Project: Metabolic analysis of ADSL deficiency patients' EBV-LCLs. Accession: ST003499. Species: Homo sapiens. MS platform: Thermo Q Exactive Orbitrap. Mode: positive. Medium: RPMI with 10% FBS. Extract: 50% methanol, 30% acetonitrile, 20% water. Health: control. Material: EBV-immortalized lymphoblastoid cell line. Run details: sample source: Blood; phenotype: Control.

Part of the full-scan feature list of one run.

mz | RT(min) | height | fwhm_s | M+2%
308.886 | 19.61 | 1.9e5 | 311 | -
252.144 | 19.65 | 2.4e5 | 264 | -
157.029 | 19.65 | 2.2e5 | 164 | -
164.067 | 19.67 | 6.8e5 | 176 | -
164.930 | 19.67 | 2.0e5 | 285 | -
111.067 | 19.67 | 9.3e4 | 108 | -
236.149 | 19.67 | 9.2e4 | 139 | -
124.041 | 19.67 | 8.3e4 | 56 | -
180.045 | 19.69 | 7.7e5 | 190 | -
343.145 | 19.71 | 8.0e4 | 33 | -
242.914 | 19.76 | 8.8e4 | 88 | -
98.984 | 19.80 | 3.9e5 | 10 | -
139.050 | 19.80 | 1.1e5 | 15 | -
215.164 | 19.84 | 1.0e5 | 188 | -
143.011 | 19.84 | 8.3e4 | 109 | -
709.935 | 19.86 | 1.5e5 | 20 | -
186.944 | 19.93 | 1.5e5 | 168 | -
98.984 | 19.99 | 4.1e5 | 14 | -
212.081 | 20.01 | 8.5e4 | 8 | -
167.082 | 20.01 | 8.4e4 | 36 | -
306.254 | 20.12 | 1.1e5 | 191 | -
139.050 | 20.16 | 1.1e5 | 36 | -
98.984 | 20.20 | 3.4e5 | 8 | -
710.221 | 20.27 | 9.7e4 | 19 | -
136.950 | 20.35 | 1.6e5 | 175 | -
166.065 | 20.37 | 1.2e5 | 164 | -
98.984 | 20.39 | 3.9e5 | 18 | -
140.972 | 20.39 | 1.3e5 | 170 | -
140.021 | 20.39 | 1.2e5 | 173 | -
116.002 | 20.39 | 9.2e4 | 153 | -
275.104 | 20.42 | 1.4e5 | 69 | -
212.080 | 20.42 | 7.8e4 | 26 | -
236.113 | 20.44 | 1.8e5 | 185 | -
216.066 | 20.46 | 5.1e5 | 78 | -
119.040 | 20.46 | 1.5e5 | 92 | -
180.964 | 20.46 | 9.0e4 | 141 | -
140.068 | 20.46 | 8.3e4 | 116 | -
143.040 | 20.48 | 3.8e5 | 157 | -
125.038 | 20.50 | 1.1e5 | 159 | -
141.051 | 20.54 | 2.2e5 | 159 | -
315.158 | 20.54 | 1.2e5 | 47 | -
445.165 | 20.57 | 2.1e5 | 51 | -
162.984 | 20.57 | 1.4e5 | 161 | -
182.024 | 20.63 | 1.3e5 | 68 | -
212.081 | 20.67 | 1.1e5 | 65 | -
98.984 | 20.70 | 3.7e5 | 17 | -
162.929 | 20.76 | 1.8e5 | 160 | -
193.095 | 20.78 | 4.3e5 | 31 | -
284.197 | 20.93 | 7.9e4 | 9 | -
191.164 | 20.97 | 8.3e4 | 198 | -
212.112 | 20.97 | 8.1e4 | 62 | -
152.128 | 20.99 | 1.0e5 | 173 | -
162.076 | 20.99 | 9.9e4 | 75 | -
169.086 | 20.99 | 8.7e4 | 179 | -
212.085 | 21.01 | 2.4e5 | 203 | -
134.081 | 21.01 | 1.6e5 | 203 | -
209.117 | 21.01 | 7.8e4 | 66 | -
240.170 | 21.04 | 8.3e4 | 26 | -
185.117 | 21.06 | 9.6e4 | 99 | -
346.032 | 21.08 | 5.2e5 | 229 | -
288.225 | 21.08 | 3.3e5 | 203 | -
212.103 | 21.08 | 1.9e5 | 43 | -
173.081 | 21.08 | 1.5e5 | 207 | -
318.264 | 21.08 | 1.2e5 | 56 | -
512.415 | 21.08 | 1.1e5 | 14 | -
254.994 | 21.08 | 9.3e4 | 123 | -
244.118 | 21.08 | 9.3e4 | 199 | -
212.109 | 21.08 | 8.9e4 | 83 | -
302.196 | 21.08 | 8.7e4 | 49 | -
165.102 | 21.08 | 8.4e4 | 8 | -
139.075 | 21.08 | 8.3e4 | 65 | -
155.070 | 21.08 | 8.3e4 | 180 | -
212.078 | 21.08 | 7.9e4 | 36 | -
201.112 | 21.08 | 7.9e4 | 18 | -
98.984 | 21.10 | 5.3e5 | 19 | -
214.099 | 21.10 | 2.4e5 | 212 | -
196.080 | 21.10 | 1.8e5 | 91 | -
212.128 | 21.10 | 1.7e5 | 113 | -
570.457 | 21.10 | 1.2e5 | 13 | -
130.967 | 21.10 | 1.2e5 | 28 | -
139.050 | 21.10 | 1.2e5 | 24 | -
262.144 | 21.10 | 8.1e4 | 74 | -
399.251 | 21.10 | 8.0e4 | 9 | -
212.106 | 21.12 | 2.3e5 | 180 | -
167.107 | 21.12 | 1.5e5 | 79 | -
283.175 | 21.12 | 7.9e4 | 33 | -
482.405 | 21.14 | 3.6e5 | 14 | -
212.087 | 21.14 | 2.3e5 | 173 | -
468.390 | 21.14 | 2.0e5 | 14 | -
526.432 | 21.14 | 1.7e5 | 18 | -
213.094 | 21.14 | 1.7e5 | 222 | -
225.148 | 21.14 | 1.4e5 | 44 | -
215.094 | 21.14 | 1.3e5 | 118 | -
300.181 | 21.14 | 1.0e5 | 93 | -
240.159 | 21.14 | 9.5e4 | 61 | -
238.144 | 21.14 | 8.9e4 | 52 | -
307.190 | 21.14 | 8.8e4 | 42 | -
710.077 | 21.14 | 8.1e4 | 29 | -
343.295 | 21.14 | 8.1e4 | 13 | -
344.035 | 21.16 | 4.9e5 | 257 | -
